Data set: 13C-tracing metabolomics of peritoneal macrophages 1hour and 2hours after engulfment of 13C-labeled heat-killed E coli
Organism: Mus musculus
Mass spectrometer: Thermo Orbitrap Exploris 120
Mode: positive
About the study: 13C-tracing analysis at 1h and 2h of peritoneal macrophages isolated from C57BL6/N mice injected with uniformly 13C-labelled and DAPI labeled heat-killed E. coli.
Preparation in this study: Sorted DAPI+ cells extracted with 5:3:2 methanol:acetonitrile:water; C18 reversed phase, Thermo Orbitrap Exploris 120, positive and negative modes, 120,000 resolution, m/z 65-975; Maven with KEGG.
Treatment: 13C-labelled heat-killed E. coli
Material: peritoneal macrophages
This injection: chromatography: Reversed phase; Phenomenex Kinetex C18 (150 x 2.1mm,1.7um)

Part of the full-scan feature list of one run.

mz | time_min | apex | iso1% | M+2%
183.160 | 3.63 | 6.4e4 | - | -
689.497 | 3.63 | 5.5e4 | - | -
193.108 | 3.63 | 5.2e4 | - | -
127.123 | 3.63 | 5.2e4 | - | -
156.113 | 3.63 | 5.1e4 | - | -
171.160 | 3.63 | 4.7e4 | - | -
189.113 | 3.64 | 9.0e4 | - | -
706.496 | 3.64 | 8.9e4 | - | -
218.140 | 3.64 | 7.8e4 | - | -
222.171 | 3.64 | 7.7e4 | - | -
765.401 | 3.64 | 5.9e4 | - | -
234.171 | 3.64 | 5.4e4 | - | -
237.182 | 3.64 | 5.1e4 | - | -
144.113 | 3.64 | 4.9e4 | - | -
168.132 | 3.64 | 4.6e4 | - | -
200.093 | 3.64 | 1.2e5 | - | -
216.125 | 3.64 | 5.7e4 | - | -
215.104 | 3.64 | 4.9e4 | - | -
214.109 | 3.65 | 6.8e4 | - | -
243.136 | 3.65 | 5.9e4 | - | -
174.077 | 3.65 | 5.6e4 | - | -
82.053 | 3.65 | 1.5e5 | - | -
156.077 | 3.65 | 7.3e4 | - | -
726.463 | 3.65 | 7.1e4 | - | -
579.396 | 3.65 | 4.7e4 | 119 | -
558.486 | 3.66 | 1.5e5 | 41 | -
76.160 | 3.66 | 4.7e4 | - | -
436.342 | 3.67 | 1.1e5 | - | -
536.504 | 3.67 | 9.2e4 | 53 | -
149.023 | 3.67 | 7.4e4 | - | -
429.240 | 3.67 | 4.9e4 | - | -
687.443 | 3.67 | 1.3e5 | - | -
563.069 | 3.67 | 9.0e4 | - | -
454.293 | 3.67 | 7.5e4 | - | -
103.956 | 3.67 | 7.3e4 | - | -
98.080 | 3.67 | 4.7e4 | - | -
162.907 | 3.68 | 2.5e5 | - | -
564.721 | 3.68 | 1.0e5 | 84 | -
566.373 | 3.68 | 5.7e4 | - | -
462.852 | 3.68 | 1.6e5 | - | -
793.526 | 3.68 | 1.2e5 | - | -
162.090 | 3.68 | 5.0e4 | - | -
101.071 | 3.69 | 8.1e5 | - | -
294.939 | 3.69 | 8.1e5 | - | -
326.877 | 3.69 | 3.4e5 | 13 | -
566.889 | 3.69 | 2.6e5 | - | -
107.061 | 3.69 | 2.2e5 | - | -
129.066 | 3.69 | 2.1e5 | - | -
125.090 | 3.69 | 2.0e5 | - | -
115.050 | 3.69 | 2.0e5 | - | -
131.082 | 3.69 | 2.0e5 | - | -
320.864 | 3.69 | 1.6e5 | - | -
142.098 | 3.69 | 1.3e5 | - | -
174.128 | 3.69 | 1.3e5 | - | -
530.839 | 3.69 | 1.2e5 | - | -
96.068 | 3.69 | 1.1e5 | - | -
550.380 | 3.69 | 1.0e5 | - | -
316.848 | 3.69 | 9.4e4 | - | -
84.064 | 3.69 | 8.7e4 | - | -
624.848 | 3.69 | 8.3e4 | - | -
164.043 | 3.69 | 7.6e4 | - | -
520.810 | 3.69 | 7.6e4 | - | -
96.056 | 3.69 | 7.3e4 | - | -
394.864 | 3.69 | 7.1e4 | - | -
598.827 | 3.69 | 6.5e4 | - | -
368.425 | 3.69 | 5.8e4 | - | -
745.498 | 3.69 | 5.2e4 | - | -
108.068 | 3.69 | 5.2e4 | - | -
107.967 | 3.69 | 5.2e4 | - | -
834.503 | 3.69 | 4.9e4 | - | -
116.144 | 3.69 | 7.7e5 | 9 | -
430.914 | 3.69 | 7.7e5 | - | -
763.606 | 3.69 | 5.5e5 | 51 | 11
663.454 | 3.69 | 5.2e5 | 51 | 14
498.901 | 3.69 | 4.3e5 | - | -
416.373 | 3.69 | 4.0e5 | 21 | -
229.137 | 3.69 | 1.9e5 | - | -
388.342 | 3.69 | 1.4e5 | - | -
736.544 | 3.69 | 1.3e5 | 54 | -
141.102 | 3.69 | 1.2e5 | - | -
76.039 | 3.69 | 1.2e5 | - | -
78.724 | 3.69 | 1.0e5 | - | -
702.864 | 3.69 | 8.8e4 | - | -
453.166 | 3.69 | 8.5e4 | - | -
190.159 | 3.69 | 7.5e4 | - | -
668.596 | 3.69 | 7.4e4 | 65 | -
456.839 | 3.69 | 7.3e4 | - | -
461.285 | 3.69 | 6.5e4 | - | -
692.835 | 3.69 | 6.4e4 | - | -
490.870 | 3.69 | 6.3e4 | - | -
452.823 | 3.69 | 6.0e4 | - | -
813.574 | 3.69 | 6.0e4 | - | -
79.029 | 3.69 | 5.8e4 | - | -
378.823 | 3.69 | 5.1e4 | - | -
471.105 | 3.69 | 4.9e4 | - | -
112.051 | 3.69 | 4.9e4 | - | -
206.894 | 3.69 | 4.8e4 | - | -
646.614 | 3.69 | 4.7e4 | - | -
213.142 | 3.70 | 9.7e5 | 11 | -
216.923 | 3.70 | 9.6e5 | - | -
680.481 | 3.70 | 7.2e5 | 50 | 12
176.143 | 3.70 | 5.7e5 | 13 | -
518.376 | 3.70 | 3.3e5 | 37 | -
352.898 | 3.70 | 2.9e5 | - | -
731.492 | 3.70 | 2.8e5 | 57 | -
136.112 | 3.70 | 2.8e5 | - | -
218.920 | 3.70 | 2.8e5 | - | -
420.885 | 3.70 | 2.6e5 | - | -
488.873 | 3.70 | 2.1e5 | - | -
121.966 | 3.70 | 2.1e5 | - | -
473.318 | 3.70 | 2.0e5 | 42 | -
744.555 | 3.70 | 2.0e5 | - | -
252.876 | 3.70 | 1.9e5 | - | -
796.524 | 3.70 | 1.9e5 | 75 | -
184.889 | 3.70 | 1.8e5 | - | -
495.300 | 3.70 | 1.8e5 | 37 | -
385.178 | 3.70 | 1.7e5 | - | -
766.539 | 3.70 | 1.6e5 | 46 | -
409.272 | 3.70 | 1.6e5 | - | -
434.324 | 3.70 | 1.4e5 | - | -
388.851 | 3.70 | 1.2e5 | - | -
118.123 | 3.70 | 1.2e5 | - | -
556.860 | 3.70 | 1.2e5 | - | -
634.877 | 3.70 | 1.2e5 | - | -
701.410 | 3.70 | 1.1e5 | 51 | -
243.942 | 3.70 | 1.1e5 | - | -
548.394 | 3.70 | 1.0e5 | 75 | -
551.697 | 3.70 | 9.8e4 | 65 | -
178.159 | 3.70 | 9.2e4 | - | -
524.826 | 3.70 | 8.1e4 | - | -
490.345 | 3.70 | 8.1e4 | - | -
171.186 | 3.70 | 7.1e4 | - | -
378.900 | 3.70 | 6.7e4 | - | -
864.511 | 3.70 | 6.3e4 | - | -
900.571 | 3.70 | 5.8e4 | - | -
298.882 | 3.70 | 5.8e4 | - | -
342.869 | 3.70 | 5.5e4 | - | -
105.954 | 3.70 | 5.0e4 | - | -
755.573 | 3.70 | 4.7e4 | - | -
865.499 | 3.70 | 4.6e4 | - | -
774.542 | 3.70 | 5.1e5 | 54 | 14
790.538 | 3.70 | 3.5e5 | 57 | -
425.215 | 3.70 | 3.0e5 | 22 | -
164.143 | 3.70 | 2.1e5 | - | -
793.547 | 3.70 | 1.7e5 | 47 | -
242.925 | 3.70 | 1.6e5 | - | -
223.180 | 3.70 | 1.4e5 | - | -
812.520 | 3.70 | 1.3e5 | 64 | -
112.112 | 3.70 | 1.3e5 | - | -
194.118 | 3.70 | 1.3e5 | - | -
550.045 | 3.70 | 1.3e5 | - | -
909.547 | 3.70 | 1.2e5 | - | -
700.528 | 3.70 | 1.2e5 | - | -
422.882 | 3.70 | 1.1e5 | - | -
108.081 | 3.70 | 1.1e5 | - | -
123.964 | 3.70 | 1.1e5 | - | -
797.589 | 3.70 | 9.2e4 | - | -
723.515 | 3.70 | 9.0e4 | - | -
354.895 | 3.70 | 8.7e4 | - | -
202.159 | 3.70 | 8.6e4 | - | -
744.495 | 3.70 | 7.6e4 | - | -
788.519 | 3.70 | 7.4e4 | - | -
167.118 | 3.70 | 7.2e4 | - | -
410.856 | 3.70 | 7.2e4 | - | -
105.043 | 3.70 | 7.2e4 | - | -
124.112 | 3.70 | 5.7e4 | - | -
192.138 | 3.70 | 5.6e4 | - | -
412.853 | 3.70 | 5.1e4 | - | -
792.062 | 3.70 | 7.4e4 | - | -
86.097 | 3.70 | 7.0e4 | - | -
726.543 | 3.70 | 6.3e4 | - | -
833.651 | 3.70 | 6.0e4 | - | -
118.086 | 3.71 | 6.5e5 | - | -
140.068 | 3.71 | 5.6e5 | - | -
535.370 | 3.71 | 1.6e5 | - | -
740.522 | 3.71 | 1.2e5 | 61 | -
158.096 | 3.71 | 1.1e5 | - | -
135.067 | 3.71 | 5.5e4 | - | -
824.540 | 3.71 | 4.6e4 | - | -
722.512 | 3.71 | 1.9e5 | - | -
811.670 | 3.71 | 1.9e5 | 60 | -
792.590 | 3.71 | 1.8e5 | - | -
345.898 | 3.71 | 1.7e5 | - | -
796.586 | 3.71 | 1.6e5 | - | -
754.566 | 3.71 | 1.6e5 | - | -
277.910 | 3.71 | 1.5e5 | - | -
317.903 | 3.71 | 1.0e5 | - | -
533.718 | 3.71 | 9.7e4 | - | -
78.287 | 3.71 | 8.8e4 | - | -
834.526 | 3.71 | 8.8e4 | - | -
818.568 | 3.71 | 8.0e4 | - | -
80.618 | 3.71 | 7.8e4 | - | -
836.616 | 3.71 | 7.1e4 | - | -
537.021 | 3.71 | 7.0e4 | - | -
335.869 | 3.71 | 6.8e4 | - | -
701.532 | 3.71 | 6.1e4 | - | -
740.557 | 3.71 | 5.6e4 | - | -
145.170 | 3.72 | 7.7e5 | - | -
768.590 | 3.72 | 4.3e5 | 52 | -
813.685 | 3.72 | 4.0e5 | 54 | -
718.539 | 3.72 | 2.9e5 | - | -
100.112 | 3.72 | 2.9e5 | - | -
222.954 | 3.72 | 2.4e5 | - | -
78.175 | 3.72 | 2.4e5 | - | -
148.112 | 3.72 | 1.9e5 | - | -
727.564 | 3.72 | 1.6e5 | - | -
249.915 | 3.72 | 1.5e5 | - | -
791.562 | 3.72 | 1.2e5 | - | -
816.589 | 3.72 | 1.2e5 | - | -
728.521 | 3.72 | 8.7e4 | - | -
838.561 | 3.72 | 7.4e4 | - | -
750.542 | 3.72 | 6.0e4 | - | -
216.150 | 3.72 | 7.3e5 | - | -
221.201 | 3.72 | 6.1e5 | - | -
242.165 | 3.72 | 5.9e5 | - | -
270.197 | 3.72 | 4.7e5 | - | -
238.907 | 3.72 | 2.8e5 | - | -
117.139 | 3.72 | 2.4e5 | - | -
306.895 | 3.72 | 2.0e5 | - | -
397.325 | 3.72 | 1.6e5 | - | -
835.667 | 3.72 | 1.3e5 | 75 | -
836.544 | 3.72 | 1.1e5 | - | -
789.548 | 3.72 | 9.4e4 | - | -
162.128 | 3.72 | 9.0e4 | - | -
224.989 | 3.73 | 8.2e5 | - | -
753.563 | 3.73 | 6.8e5 | - | -
794.606 | 3.73 | 2.9e5 | 79 | -
766.575 | 3.73 | 2.2e5 | - | -
381.330 | 3.73 | 1.8e5 | - | -
778.575 | 3.73 | 1.1e5 | - | -
734.570 | 3.73 | 9.5e5 | 43 | -
760.586 | 3.73 | 8.9e5 | 44 | -
786.602 | 3.73 | 8.6e5 | 38 | 21
746.607 | 3.73 | 8.0e5 | 39 | 18
383.789 | 3.73 | 7.7e5 | 38 | -
352.291 | 3.73 | 6.5e5 | 73 | -
190.978 | 3.73 | 6.5e5 | - | -
402.263 | 3.73 | 6.4e5 | - | -
435.306 | 3.73 | 6.0e5 | 59 | -
315.929 | 3.73 | 5.7e5 | - | -
101.011 | 3.73 | 5.3e5 | - | -
83.536 | 3.73 | 4.4e5 | - | -
133.031 | 3.73 | 4.0e5 | - | -
102.553 | 3.73 | 3.7e5 | - | -
434.298 | 3.73 | 3.5e5 | - | -
182.022 | 3.73 | 3.4e5 | - | -
190.489 | 3.73 | 3.2e5 | - | -
423.732 | 3.73 | 3.0e5 | - | -
744.591 | 3.73 | 2.5e5 | - | -
398.341 | 3.73 | 2.3e5 | - | -
482.361 | 3.73 | 2.3e5 | - | -
317.925 | 3.73 | 2.3e5 | - | -
298.966 | 3.73 | 2.3e5 | - | -
745.594 | 3.73 | 2.2e5 | - | -
718.575 | 3.73 | 2.2e5 | - | -
320.908 | 3.73 | 1.9e5 | - | -
137.964 | 3.73 | 1.5e5 | - | -
797.626 | 3.73 | 1.4e5 | - | -
211.946 | 3.73 | 1.2e5 | - | -
354.932 | 3.74 | 8.0e5 | 29 | -
123.040 | 3.74 | 7.3e5 | - | -
94.547 | 3.74 | 7.2e5 | - | -
284.911 | 3.74 | 7.1e5 | - | -
69.994 | 3.74 | 6.4e5 | - | -
169.046 | 3.74 | 5.4e5 | - | -
221.994 | 3.74 | 4.2e5 | - | -
343.924 | 3.74 | 3.9e5 | - | -
142.984 | 3.74 | 3.8e5 | - | -
407.346 | 3.74 | 3.1e5 | - | -
134.032 | 3.74 | 3.1e5 | - | -
93.503 | 3.74 | 2.8e5 | - | -
144.989 | 3.74 | 2.7e5 | - | -
720.591 | 3.74 | 2.6e5 | - | -
257.939 | 3.74 | 2.6e5 | - | -
128.019 | 3.74 | 2.4e5 | - | -
202.996 | 3.74 | 2.3e5 | - | -
120.536 | 3.74 | 2.3e5 | - | -
770.607 | 3.74 | 2.2e5 | 56 | -
286.906 | 3.74 | 2.2e5 | - | -
331.916 | 3.74 | 2.1e5 | - | -
124.964 | 3.74 | 2.1e5 | - | -
435.733 | 3.74 | 1.8e5 | - | -
410.725 | 3.74 | 1.7e5 | - | -
492.759 | 3.74 | 1.6e5 | - | -
127.968 | 3.74 | 1.6e5 | - | -
201.973 | 3.74 | 1.5e5 | - | -
108.518 | 3.74 | 9.1e5 | - | -
211.011 | 3.74 | 7.8e5 | - | -
334.912 | 3.74 | 7.7e5 | - | -
291.890 | 3.74 | 7.3e5 | - | -
421.278 | 3.74 | 6.7e5 | 45 | -
114.558 | 3.74 | 6.1e5 | - | -
102.509 | 3.74 | 4.9e5 | - | -
422.735 | 3.74 | 4.7e5 | 26 | -
98.961 | 3.74 | 4.4e5 | - | -
434.735 | 3.74 | 4.3e5 | 68 | -
706.539 | 3.74 | 4.0e5 | - | -
431.213 | 3.74 | 3.6e5 | - | -
160.984 | 3.74 | 3.1e5 | - | -
215.983 | 3.74 | 3.1e5 | - | -
324.884 | 3.74 | 3.1e5 | - | -
395.756 | 3.74 | 3.0e5 | - | -
169.984 | 3.74 | 2.8e5 | - | -
451.727 | 3.74 | 2.7e5 | - | -
314.944 | 3.74 | 2.7e5 | - | -
74.531 | 3.74 | 2.5e5 | - | -
176.954 | 3.74 | 2.2e5 | - | -
436.303 | 3.74 | 2.2e5 | - | -
230.005 | 3.74 | 2.2e5 | - | -
322.887 | 3.74 | 2.1e5 | - | -
359.877 | 3.74 | 2.0e5 | - | -
432.211 | 3.74 | 2.0e5 | - | -
147.952 | 3.74 | 1.9e5 | - | -
790.560 | 3.74 | 1.8e5 | - | -
120.526 | 3.74 | 6.3e5 | - | -
293.885 | 3.74 | 5.2e5 | - | -
123.049 | 3.74 | 4.9e5 | - | -
152.047 | 3.74 | 4.8e5 | - | -
101.010 | 3.74 | 4.3e5 | - | -
145.981 | 3.74 | 4.2e5 | - | -
83.037 | 3.74 | 3.9e5 | - | -
208.015 | 3.74 | 3.6e5 | - | -
79.018 | 3.74 | 3.4e5 | - | -
102.533 | 3.74 | 3.3e5 | - | -
176.952 | 3.74 | 3.2e5 | - | -
273.917 | 3.74 | 3.2e5 | - | -
311.896 | 3.74 | 3.1e5 | - | -
732.555 | 3.74 | 2.9e5 | 49 | -
398.764 | 3.74 | 2.6e5 | - | -
144.957 | 3.74 | 2.6e5 | - | -
100.957 | 3.74 | 2.3e5 | - | -
114.518 | 3.74 | 2.2e5 | - | -
113.528 | 3.74 | 2.0e5 | - | -
88.004 | 3.74 | 1.9e5 | - | -
210.013 | 3.74 | 1.9e5 | - | -
103.087 | 3.74 | 1.4e5 | - | -
92.504 | 3.75 | 9.4e5 | - | -
289.889 | 3.75 | 7.9e5 | - | -
101.012 | 3.75 | 7.7e5 | - | -
78.999 | 3.75 | 7.6e5 | - | -
371.265 | 3.75 | 7.5e5 | 51 | -
143.997 | 3.75 | 6.6e5 | - | -
140.962 | 3.75 | 5.7e5 | - | -
391.778 | 3.75 | 5.5e5 | 61 | -
163.965 | 3.75 | 4.8e5 | - | -
92.006 | 3.75 | 4.8e5 | - | -
291.885 | 3.75 | 3.9e5 | - | -
404.743 | 3.75 | 3.7e5 | 63 | -
92.005 | 3.75 | 3.5e5 | - | -
131.034 | 3.75 | 3.1e5 | - | -
309.900 | 3.75 | 2.7e5 | - | -
380.251 | 3.75 | 2.6e5 | - | -
326.937 | 3.75 | 2.4e5 | - | -
206.020 | 3.75 | 2.2e5 | - | -
131.055 | 3.75 | 2.0e5 | - | -
178.949 | 3.75 | 2.0e5 | - | -
184.485 | 3.75 | 7.9e5 | - | -
132.032 | 3.75 | 6.7e5 | - | -
271.917 | 3.75 | 6.3e5 | - | -
153.993 | 3.75 | 6.3e5 | - | -
91.028 | 3.75 | 5.7e5 | - | -
70.013 | 3.75 | 5.4e5 | - | -
134.530 | 3.75 | 5.4e5 | - | -
472.246 | 3.75 | 5.3e5 | 61 | -
91.006 | 3.75 | 5.3e5 | - | -
210.016 | 3.75 | 5.2e5 | - | -
69.994 | 3.75 | 4.9e5 | - | -
121.023 | 3.75 | 4.6e5 | - | -
473.244 | 3.75 | 3.7e5 | - | -
424.777 | 3.75 | 3.6e5 | - | -
157.989 | 3.75 | 3.6e5 | - | -
450.727 | 3.75 | 3.5e5 | - | -
812.544 | 3.75 | 3.2e5 | - | -
448.751 | 3.75 | 3.2e5 | - | -
178.982 | 3.75 | 3.0e5 | - | -
399.266 | 3.75 | 3.0e5 | - | -
508.377 | 3.75 | 2.8e5 | - | -
463.761 | 3.75 | 2.4e5 | - | -
133.030 | 3.75 | 2.4e5 | - | -
433.298 | 3.75 | 2.1e5 | - | -
119.957 | 3.75 | 2.1e5 | - | -
213.010 | 3.75 | 1.9e5 | - | -
434.799 | 3.75 | 1.9e5 | - | -
163.491 | 3.75 | 1.8e5 | - | -
369.352 | 3.75 | 1.8e5 | - | -
120.030 | 3.75 | 1.7e5 | - | -
187.995 | 3.75 | 1.6e5 | - | -
73.532 | 3.76 | 7.5e5 | - | -
311.162 | 3.76 | 6.6e5 | - | -
331.676 | 3.76 | 4.6e5 | - | -
432.764 | 3.76 | 4.4e5 | - | -
112.967 | 3.76 | 4.3e5 | - | -
404.244 | 3.76 | 3.4e5 | - | -
79.997 | 3.76 | 3.3e5 | - | -
70.991 | 3.76 | 3.2e5 | - | -
407.756 | 3.76 | 3.1e5 | - | -
420.764 | 3.76 | 3.0e5 | - | -
419.756 | 3.76 | 2.9e5 | - | -
307.900 | 3.76 | 2.9e5 | - | -
129.524 | 3.76 | 2.4e5 | - | -
